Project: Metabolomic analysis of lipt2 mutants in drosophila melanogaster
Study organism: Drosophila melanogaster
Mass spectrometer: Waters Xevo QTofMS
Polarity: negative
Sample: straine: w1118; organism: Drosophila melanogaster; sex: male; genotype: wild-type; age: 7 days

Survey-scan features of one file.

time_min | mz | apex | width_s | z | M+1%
16.97 | 204.089 | 2.1e1 | 8 | - | -
16.97 | 867.452 | 1.8e1 | 13 | - | -
16.97 | 74.942 | 1.2e1 | 7 | - | -
16.97 | 143.108 | 6.1e0 | 6 | - | -
16.99 | 219.045 | 3.1e1 | 4 | - | -
16.99 | 164.017 | 2.6e1 | 7 | - | -
16.99 | 92.928 | 2.4e1 | 9 | - | -
17.01 | 125.042 | 3.1e1 | 4 | - | -
17.01 | 104.952 | 1.9e1 | 2 | - | -
17.01 | 99.010 | 1.6e1 | 7 | - | -
17.02 | 622.962 | 2.2e1 | 4 | - | -
17.02 | 148.027 | 1.2e1 | 3 | - | -
17.03 | 860.927 | 3.4e1 | 3 | - | -
17.04 | 586.924 | 3.5e1 | 3 | - | -
17.04 | 254.967 | 3.1e1 | 4 | - | -
17.04 | 794.907 | 3.1e1 | 3 | - | -
17.04 | 878.884 | 2.4e1 | 4 | - | -
17.04 | 876.904 | 2.2e1 | 3 | - | -
17.06 | 104.037 | 1.3e1 | 7 | - | -
17.07 | 381.006 | 2.3e1 | 4 | - | -
17.07 | 728.903 | 1.0e1 | 4 | - | -
17.08 | 638.922 | 9.9e0 | 6 | - | -
17.09 | 173.106 | 3.2e1 | 5 | - | -
17.09 | 270.976 | 2.3e1 | 4 | - | -
17.09 | 554.976 | 2.3e1 | 6 | - | -
17.09 | 204.988 | 2.2e1 | 5 | - | -
17.09 | 316.974 | 1.3e1 | 6 | - | -
17.10 | 442.986 | 3.2e1 | 5 | - | -
17.10 | 540.955 | 2.5e1 | 6 | - | -
17.10 | 188.010 | 1.8e1 | 3 | - | -
17.11 | 192.960 | 3.1e1 | 6 | - | -
17.11 | 570.934 | 1.7e1 | 7 | - | -
17.11 | 360.010 | 1.6e1 | 5 | - | -
17.11 | 116.931 | 1.0e1 | 11 | - | -
17.13 | 362.976 | 2.9e1 | 4 | - | -
17.13 | 614.990 | 2.6e1 | 3 | - | -
17.13 | 517.008 | 1.1e1 | 4 | - | -
17.14 | 490.935 | 3.6e1 | 4 | - | -
17.15 | 602.929 | 3.6e1 | 4 | - | -
17.15 | 206.978 | 2.0e1 | 8 | - | -
